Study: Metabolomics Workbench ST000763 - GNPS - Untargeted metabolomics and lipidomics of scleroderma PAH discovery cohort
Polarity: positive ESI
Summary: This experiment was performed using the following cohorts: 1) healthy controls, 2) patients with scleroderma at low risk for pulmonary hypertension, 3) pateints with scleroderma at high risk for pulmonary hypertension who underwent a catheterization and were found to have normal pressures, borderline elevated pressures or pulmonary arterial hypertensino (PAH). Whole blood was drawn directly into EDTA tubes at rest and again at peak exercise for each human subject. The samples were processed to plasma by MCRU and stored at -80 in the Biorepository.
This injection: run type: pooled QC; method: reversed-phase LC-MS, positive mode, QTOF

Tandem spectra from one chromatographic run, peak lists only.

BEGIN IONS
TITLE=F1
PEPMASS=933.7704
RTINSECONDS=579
59.0630 3
602.5289 1
604.5131 1
848.6788 15
856.7427 1
897.6575 1
898.7836 1
898.7969 1
916.7091 2
930.8154 1
933.7762 100
END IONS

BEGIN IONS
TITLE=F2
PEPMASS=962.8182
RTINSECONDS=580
88.0780 1
88.1127 10
573.4867 3
601.5107 2
621.4952 1
627.5443 1
649.5067 1
651.5320 18
653.5521 2
665.4950 1
689.4612 1
902.6395 1
927.7657 1
927.8029 1
945.7481 5
945.8196 1
959.7675 1
962.8106 100
END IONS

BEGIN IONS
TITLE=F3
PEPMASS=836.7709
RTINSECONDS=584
88.0763 1
88.1130 31
184.0730 1
523.4695 1
537.4518 1
549.4870 8
551.5006 2
563.4619 1
575.5060 2
577.5178 26
605.5488 2
777.5895 1
819.7090 2
836.7627 100
END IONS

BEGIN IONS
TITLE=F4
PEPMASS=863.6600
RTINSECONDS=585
88.1132 63
89.1155 7
184.0755 5
550.4877 7
564.4733 8
575.4989 35
575.5362 8
576.5013 52
577.5130 8
603.5293 36
604.5336 100
781.5535 12
797.6536 9
846.6572 5
846.7446 5
847.6184 5
847.6770 11
847.7253 6
END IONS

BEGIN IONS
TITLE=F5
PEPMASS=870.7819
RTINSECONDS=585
261.2222 5
262.2238 4
570.4603 6
571.4696 23
572.4736 59
573.4803 82
574.4903 68
575.4930 72
576.5043 4
596.4739 9
597.4834 24
598.4901 45
599.4943 61
600.5057 17
601.5092 23
603.5239 4
835.7038 11
853.7177 100
END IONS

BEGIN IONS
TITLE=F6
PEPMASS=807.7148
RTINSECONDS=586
59.0621 7
184.0732 10
185.0773 2
512.4713 1
519.4346 3
527.4007 1
547.4606 2
550.4777 1
561.5041 2
562.4809 2
577.5170 2
590.5098 1
601.5188 1
624.5578 1
748.5286 2
790.7255 4
797.6615 7
807.7166 100
END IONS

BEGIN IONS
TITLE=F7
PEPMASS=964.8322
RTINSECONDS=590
88.0770 1
88.1133 15
575.5021 1
601.5277 1
603.5331 1
623.5038 1
651.5242 2
653.5217 1
653.5620 1
655.5588 1
919.7407 1
947.7814 1
961.7733 1
964.8250 100
END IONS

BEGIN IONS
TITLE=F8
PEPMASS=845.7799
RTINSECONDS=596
261.2211 10
545.4559 19
546.4594 35
547.4722 27
548.4749 50
549.4872 58
550.4910 100
571.4719 31
572.4752 63
573.4863 26
574.4908 58
575.5010 11
576.5065 25
599.5034 16
600.5065 47
602.5212 19
810.7073 14
828.7158 63
END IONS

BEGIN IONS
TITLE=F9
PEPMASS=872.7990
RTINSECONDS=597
261.2216 6
262.2244 5
571.4699 4
572.4750 14
573.4835 42
574.4902 81
575.4952 99
576.5059 69
577.5087 66
597.4872 16
598.4899 55
599.4949 74
600.5066 32
601.5091 43
602.5225 6
603.5240 8
837.7222 15
855.7333 100
END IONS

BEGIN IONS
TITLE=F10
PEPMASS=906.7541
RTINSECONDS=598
184.0740 3
559.4849 2
561.4858 8
577.5042 3
584.5624 2
586.6163 3
603.5245 2
607.4578 3
609.5172 2
610.5752 1
649.5143 2
649.5278 1
651.5410 2
801.7954 1
888.7886 6
888.8284 13
889.7543 2
906.7455 100
END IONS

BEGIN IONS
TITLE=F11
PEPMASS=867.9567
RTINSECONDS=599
88.1140 100
89.1175 30
116.1450 27
549.4837 8
550.4936 14
551.4921 7
564.7999 10
577.5150 7
578.5173 26
579.5016 5
579.5304 56
580.5177 8
580.5391 10
580.5558 8
593.5037 11
594.5196 7
608.5460 12
611.8896 11
END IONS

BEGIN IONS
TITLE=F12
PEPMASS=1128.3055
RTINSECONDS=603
147.0667 1
207.0327 1
221.0835 3
267.0051 1
281.0517 5
295.1047 1
341.0183 3
355.0702 10
369.1241 1
415.0358 1
429.0896 12
475.0070 1
489.0552 1
503.1111 3
577.1202 1
651.1449 1
1111.2885 3
1128.3179 100
END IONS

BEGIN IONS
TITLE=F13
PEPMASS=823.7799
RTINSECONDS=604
522.4606 24
523.4673 49
524.4718 76
525.4794 88
526.4810 60
547.4740 10
548.4772 49
549.4777 100
550.4833 85
551.4928 21
552.4968 16
576.5096 32
577.5127 67
578.5133 77
579.5208 8
605.5480 8
606.5478 9
806.7288 9
END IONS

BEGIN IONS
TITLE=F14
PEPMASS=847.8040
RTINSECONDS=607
313.2745 4
547.4747 26
548.4771 48
549.4892 53
550.4924 86
551.5043 16
552.5086 27
573.4894 54
574.4926 100
575.5042 35
576.5076 67
577.5198 5
578.5229 11
601.5212 19
602.5241 46
604.5385 6
812.7230 8
830.7346 31
END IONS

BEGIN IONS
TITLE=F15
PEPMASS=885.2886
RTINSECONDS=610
264.2689 21
287.2380 6
563.5084 66
564.5065 15
565.5228 5
580.8224 5
582.8506 4
585.4905 13
586.5954 20
599.5239 4
611.4999 13
612.5062 7
625.5280 8
866.8284 100
867.7510 8
867.8403 10
868.7422 7
885.2910 19
END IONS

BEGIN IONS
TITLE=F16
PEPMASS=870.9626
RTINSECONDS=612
233.1889 25
261.2236 13
287.2355 7
313.2723 9
339.3041 6
523.4517 10
549.4861 49
551.4974 13
571.4736 37
573.4866 100
575.5035 95
577.5268 16
597.4883 91
599.5002 60
601.5179 16
603.5317 38
835.7130 15
853.7330 98
END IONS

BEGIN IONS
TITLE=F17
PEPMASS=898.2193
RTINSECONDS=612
261.2213 3
263.2352 3
337.2733 3
339.2922 4
549.4855 2
551.5040 5
552.5067 7
575.5034 18
577.5208 3
597.4876 9
599.5024 94
601.5178 100
603.5333 39
624.5046 3
625.5161 26
627.5305 3
863.7459 8
881.7581 58
END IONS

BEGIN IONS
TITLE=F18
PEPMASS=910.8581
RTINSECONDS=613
203.1784 4
262.2528 6
269.2257 5
287.2374 7
327.2903 5
563.5041 7
577.5181 13
589.5191 100
591.5322 17
611.5031 20
612.6061 10
613.5184 20
623.5035 27
625.5185 11
637.5193 11
828.7118 5
892.8475 48
893.7584 36
END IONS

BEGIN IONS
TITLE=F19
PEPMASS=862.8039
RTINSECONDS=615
561.4840 28
562.4912 71
563.4966 94
564.5051 84
565.5101 100
574.4908 19
575.4989 38
576.5059 47
577.5105 48
587.5002 18
588.5079 59
589.5114 68
591.5272 23
602.5226 41
603.5265 64
604.5366 35
605.5405 49
845.7518 35
END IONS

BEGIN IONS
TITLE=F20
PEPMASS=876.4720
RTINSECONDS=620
263.2365 3
264.2409 2
265.2511 3
313.2756 2
575.5034 38
576.5070 91
577.5132 93
578.5224 96
579.5256 53
601.5191 35
602.5226 100
603.5263 71
604.5353 6
605.5417 5
841.7568 3
858.7628 7
859.7676 18
873.9913 2
END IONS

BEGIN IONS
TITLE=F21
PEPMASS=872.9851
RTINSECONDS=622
261.2239 2
263.2382 2
313.2755 2
551.4988 6
573.4881 29
575.5043 100
577.5199 26
599.5039 74
601.5184 18
603.5333 2
837.7233 2
837.7484 2
855.7460 32
END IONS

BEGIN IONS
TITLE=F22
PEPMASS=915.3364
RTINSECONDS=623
609.8648 4
610.8732 43
611.8795 46
612.8860 28
613.8912 10
614.8986 1
896.8683 1
915.3331 100
END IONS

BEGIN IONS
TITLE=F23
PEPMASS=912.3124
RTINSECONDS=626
264.2656 8
287.2365 13
565.5161 10
591.5273 73
607.8595 31
608.8641 21
609.8649 30
610.8754 19
611.4996 9
612.8796 10
613.5177 17
625.5248 19
829.6972 9
830.7078 8
894.8657 38
895.7665 16
905.7627 31
912.3134 100
END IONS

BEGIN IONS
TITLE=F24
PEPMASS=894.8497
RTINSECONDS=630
60.0842 1
88.0760 1
88.1134 13
551.4877 1
551.5151 2
552.4916 3
552.5130 4
577.5276 5
578.5287 5
612.4763 2
614.5967 1
829.6354 1
829.6618 1
859.7206 6
894.8401 100
END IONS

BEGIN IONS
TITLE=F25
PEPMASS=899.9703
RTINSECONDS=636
287.2363 8
369.3535 10
550.4932 6
576.5114 9
577.5173 30
578.5246 35
599.5041 49
600.5031 87
600.6096 27
601.5176 36
601.5403 8
602.5234 100
602.6155 19
603.5373 12
604.5355 19
626.5123 13
882.7603 61
882.8771 7
END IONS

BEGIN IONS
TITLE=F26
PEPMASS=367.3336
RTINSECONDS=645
88.1149 27
89.1193 8
145.1011 10
157.1003 8
159.1262 10
201.0443 11
201.1644 8
213.1569 6
213.1672 3
215.1842 18
227.1862 12
241.1935 3
279.0872 30
280.1003 40
280.1705 3
280.2024 23
285.2538 10
367.3354 100
END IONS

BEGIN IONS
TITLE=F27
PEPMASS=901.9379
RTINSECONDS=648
577.5161 2
578.5239 3
579.5291 4
580.5296 3
599.5004 8
600.5141 10
601.5166 45
602.5236 100
602.6135 8
603.5352 26
604.5387 48
604.6380 3
606.5532 3
628.5439 8
786.6111 10
871.7735 15
884.7737 22
884.8863 4
END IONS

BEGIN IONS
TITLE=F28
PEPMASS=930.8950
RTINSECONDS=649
263.2369 2
573.4878 4
575.5040 6
577.5189 2
601.5190 72
603.5342 32
605.5511 14
607.5652 7
629.5503 39
631.5665 100
633.5814 77
635.5945 2
657.5809 10
659.5957 4
895.8160 3
913.8212 20
927.8647 2
END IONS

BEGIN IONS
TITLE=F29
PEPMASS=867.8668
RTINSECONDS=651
253.2518 2
579.5338 72
580.5367 100
865.0466 1
END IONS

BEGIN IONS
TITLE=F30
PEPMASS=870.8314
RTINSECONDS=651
571.4703 1
573.4798 2
575.4819 1
575.5074 1
579.5127 1
579.5349 3
580.5374 13
581.5404 21
582.5453 29
583.5475 17
597.4960 2
599.5002 1
601.5188 1
783.5768 1
810.5956 1
853.7357 3
867.7961 1
870.8287 100
END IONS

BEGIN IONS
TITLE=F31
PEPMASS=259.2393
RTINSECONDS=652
88.1156 6
98.9773 50
105.0676 4
109.0978 2
133.1007 8
147.1147 20
157.9698 3
158.0115 100
158.0816 3
199.0328 14
199.1443 17
200.0645 14
210.9594 6
242.1706 13
242.1882 6
259.2413 81
END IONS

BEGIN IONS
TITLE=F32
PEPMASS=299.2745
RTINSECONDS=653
57.0717 10
88.1132 23
96.9530 23
102.1341 9
130.9398 82
135.1202 5
175.1429 5
180.9748 9
186.9995 100
215.1766 13
217.0502 6
239.0378 7
239.1152 5
240.0175 5
243.0656 33
257.0944 7
282.1902 9
299.2734 59
END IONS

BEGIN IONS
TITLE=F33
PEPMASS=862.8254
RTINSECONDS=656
309.3174 1
561.5230 11
563.5385 47
565.5562 54
575.5011 14
577.5208 11
587.6746 1
589.5512 96
591.5722 8
603.5336 5
617.5747 4
645.6223 1
761.5850 1
845.7035 1
845.7992 12
862.8160 100
END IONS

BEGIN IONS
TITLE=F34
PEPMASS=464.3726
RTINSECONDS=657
74.0978 88
102.1278 15
280.1348 12
429.0861 30
431.0778 45
447.1175 5
464.3791 100
END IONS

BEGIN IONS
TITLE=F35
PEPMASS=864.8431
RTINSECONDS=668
184.0769 1
369.3488 3
549.4698 1
551.4931 3
563.5406 26
565.5005 3
565.5493 79
577.5208 27
579.5334 8
591.5025 2
591.5687 100
593.5918 14
619.5977 6
647.6325 5
847.7376 1
847.8140 20
END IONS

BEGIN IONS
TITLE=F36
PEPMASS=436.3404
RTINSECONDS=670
88.1130 44
149.0260 45
335.1915 10
353.2281 15
391.2864 70
391.3094 11
436.3394 100
END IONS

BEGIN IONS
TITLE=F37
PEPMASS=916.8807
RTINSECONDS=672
369.3542 13
573.4782 10
575.5145 4
577.5218 6
601.5238 10
603.5389 5
617.5380 4
617.5864 71
619.6036 100
621.6124 13
629.5356 5
631.5598 7
643.5996 63
645.6191 38
671.6129 5
821.4839 9
881.8260 4
899.8404 38
END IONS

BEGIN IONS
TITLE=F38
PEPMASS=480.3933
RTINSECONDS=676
84.0845 2
88.0730 2
88.1124 100
89.1146 34
90.1217 1
121.0990 4
281.0544 8
316.9137 4
338.1829 6
372.9798 13
379.2271 5
385.0017 2
420.2108 7
463.3714 9
480.3983 67
END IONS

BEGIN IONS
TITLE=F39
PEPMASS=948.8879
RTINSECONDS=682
369.3549 3
549.4888 2
551.5092 1
563.5034 2
577.5204 8
591.5397 1
605.5508 1
647.5930 3
649.6058 22
651.6069 11
661.6065 1
663.6290 1
673.6292 1
675.6288 11
677.6434 2
689.6508 1
703.6565 1
948.8849 100
END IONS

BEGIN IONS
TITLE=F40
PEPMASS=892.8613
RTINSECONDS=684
323.0986 11
369.3533 8
575.3615 10
575.3823 20
591.5605 7
593.5869 74
605.5433 9
612.6129 9
619.6017 75
621.6206 29
647.6337 19
799.6317 11
815.6415 13
827.6646 92
845.6802 8
857.7100 100
875.7145 29
875.8464 8
END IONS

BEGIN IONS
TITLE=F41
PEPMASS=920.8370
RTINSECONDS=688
161.1348 1
201.1668 1
367.3328 3
369.3522 7
473.4341 1
513.4690 1
621.5556 1
623.5772 100
647.5772 20
920.8475 88
END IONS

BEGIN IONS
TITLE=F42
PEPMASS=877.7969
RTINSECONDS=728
575.5035 2
576.5104 2
577.5195 23
578.5239 41
579.5345 2
580.5401 2
597.4843 2
603.5323 12
604.5388 27
860.7798 2
877.8041 100
END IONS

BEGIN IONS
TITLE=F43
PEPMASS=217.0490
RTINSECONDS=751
54.9872 5
71.9494 2
97.9909 5
98.9759 100
105.0305 3
115.9624 5
116.1456 3
133.9773 2
155.0717 4
156.9301 3
156.9840 4
157.0167 18
157.9724 6
158.0117 90
158.9976 5
175.9610 5
175.9839 12
217.0499 30
END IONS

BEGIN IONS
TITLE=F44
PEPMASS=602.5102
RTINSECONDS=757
88.0773 2
88.1131 42
525.2134 3
537.2495 1
537.2708 1
555.2686 1
585.3300 1
602.5186 100
END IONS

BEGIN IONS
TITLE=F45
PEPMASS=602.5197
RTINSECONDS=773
88.0781 4
88.1131 55
102.1298 1
175.1551 1
212.1274 1
272.9394 1
385.3354 1
483.3828 1
498.2273 1
511.2006 2
525.2050 1
525.2185 2
537.2486 2
537.2761 1
555.2668 5
567.2976 2
567.3276 1
602.5172 100
END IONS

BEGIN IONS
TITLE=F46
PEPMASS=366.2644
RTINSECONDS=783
88.1134 61
181.0601 1
201.0459 10
223.1082 3
257.2193 1
261.9961 1
263.0160 2
279.0938 100
282.1804 2
283.1718 1
296.9152 1
306.1593 1
314.9267 1
324.1966 2
331.2495 3
349.2660 1
366.2622 21
END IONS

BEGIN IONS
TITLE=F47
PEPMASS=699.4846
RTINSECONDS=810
120.9656 1
253.2549 1
429.2331 1
447.2475 1
579.5358 22
601.5174 27
639.1691 1
699.4946 100
END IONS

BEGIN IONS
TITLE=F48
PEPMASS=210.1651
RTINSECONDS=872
59.0505 9
85.0428 3
108.0564 1
126.0671 44
127.9590 8
150.0285 3
151.0847 8
151.1214 9
168.1152 30
168.9312 2
168.9807 5
175.0616 2
175.0989 5
193.1449 13
210.1614 100
END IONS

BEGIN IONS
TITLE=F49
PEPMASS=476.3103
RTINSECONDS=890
84.0799 2
88.1128 8
89.0611 4
133.0844 7
177.1191 2
221.0878 1
363.1696 1
364.1798 2
393.2188 4
393.2340 1
415.2610 2
441.3113 2
459.2815 39
476.3069 100
END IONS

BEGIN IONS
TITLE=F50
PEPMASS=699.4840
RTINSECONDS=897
120.9666 3
253.2552 2
447.2390 2
579.5341 81
601.5178 100
639.1630 4
END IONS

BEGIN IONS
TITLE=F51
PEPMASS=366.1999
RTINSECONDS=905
88.1130 49
181.0604 2
201.0470 13
223.1074 4
261.9960 2
263.0185 3
279.0939 100
286.8906 1
296.9159 2
324.2014 2
331.2559 2
331.9524 2
348.9807 1
366.2008 35
END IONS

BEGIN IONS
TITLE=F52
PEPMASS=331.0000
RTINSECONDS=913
91.0557 11
92.0611 6
98.9861 75
104.9947 11
128.9535 7
149.0246 22
150.0270 19
174.9916 17
176.9887 32
206.0867 6
248.9638 22
252.9992 23
254.9897 10
255.0056 5
262.9817 27
271.9359 8
314.1458 27
331.0017 100
END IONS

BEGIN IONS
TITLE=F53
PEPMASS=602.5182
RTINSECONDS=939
88.0762 2
88.1135 44
525.2211 2
537.2542 1
555.2653 2
602.5157 100
END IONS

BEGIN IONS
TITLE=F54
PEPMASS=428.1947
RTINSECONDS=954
88.1133 89
100.1136 17
102.1291 100
116.1420 5
238.9726 9
247.8916 5
263.9854 9
271.1631 5
323.9504 16
338.8604 25
345.9904 10
346.0046 4
356.8695 22
367.8708 13
367.9276 8
367.9523 10
367.9978 4
428.2007 84
END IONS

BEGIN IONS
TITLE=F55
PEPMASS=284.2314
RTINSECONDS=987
88.1133 100
114.9613 7
143.1528 8
159.1486 10
179.9972 8
183.1123 9
199.1806 13
199.9678 8
201.1601 17
224.0209 6
225.1247 6
239.1490 11
242.1544 7
242.1857 7
249.1848 6
267.1327 8
267.1847 14
284.2334 83
END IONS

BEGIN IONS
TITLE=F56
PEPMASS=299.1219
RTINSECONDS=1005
57.0734 5
59.0627 5
80.9501 11
88.1129 5
96.9531 13
105.0300 12
130.9383 73
153.0137 6
180.9779 17
187.0002 100
217.0790 8
217.1137 6
220.9140 5
238.9350 27
238.9800 5
239.0232 9
243.0634 38
255.0185 13
END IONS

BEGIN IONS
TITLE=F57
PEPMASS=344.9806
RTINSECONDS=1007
98.9818 6
104.9929 24
128.9528 4
180.9788 5
181.0142 30
199.0288 5
222.9040 7
240.9196 4
241.0694 4
262.9822 85
284.9048 6
285.0586 5
326.9727 4
327.2139 5
327.9445 5
328.0114 14
328.0803 29
344.9844 100
END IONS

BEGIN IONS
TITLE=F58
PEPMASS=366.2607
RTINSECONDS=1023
88.1132 57
201.0459 11
223.1098 3
263.0188 2
279.0937 100
282.1841 2
286.8923 1
296.9133 1
306.0005 1
314.9314 1
324.2039 1
331.2480 3
331.9536 1
349.2726 1
366.2637 19
END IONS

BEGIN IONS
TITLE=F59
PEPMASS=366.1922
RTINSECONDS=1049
88.1133 42
196.1491 2
201.0463 17
223.1038 3
254.9078 2
263.0166 6
279.0939 100
279.1907 2
282.1808 3
305.9130 2
305.9485 3
305.9835 3
314.9283 2
321.9805 3
324.2123 3
331.9474 4
348.9856 2
349.1946 2
END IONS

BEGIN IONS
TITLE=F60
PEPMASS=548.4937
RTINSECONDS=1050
57.0753 2
88.1135 3
102.1291 3
107.0492 17
149.0598 40
163.1110 7
167.0699 23
205.1220 5
219.1747 5
378.2397 3
419.3530 83
471.2284 3
475.4158 100
488.2401 3
489.2514 9
513.4285 3
531.3320 3
531.4806 14
END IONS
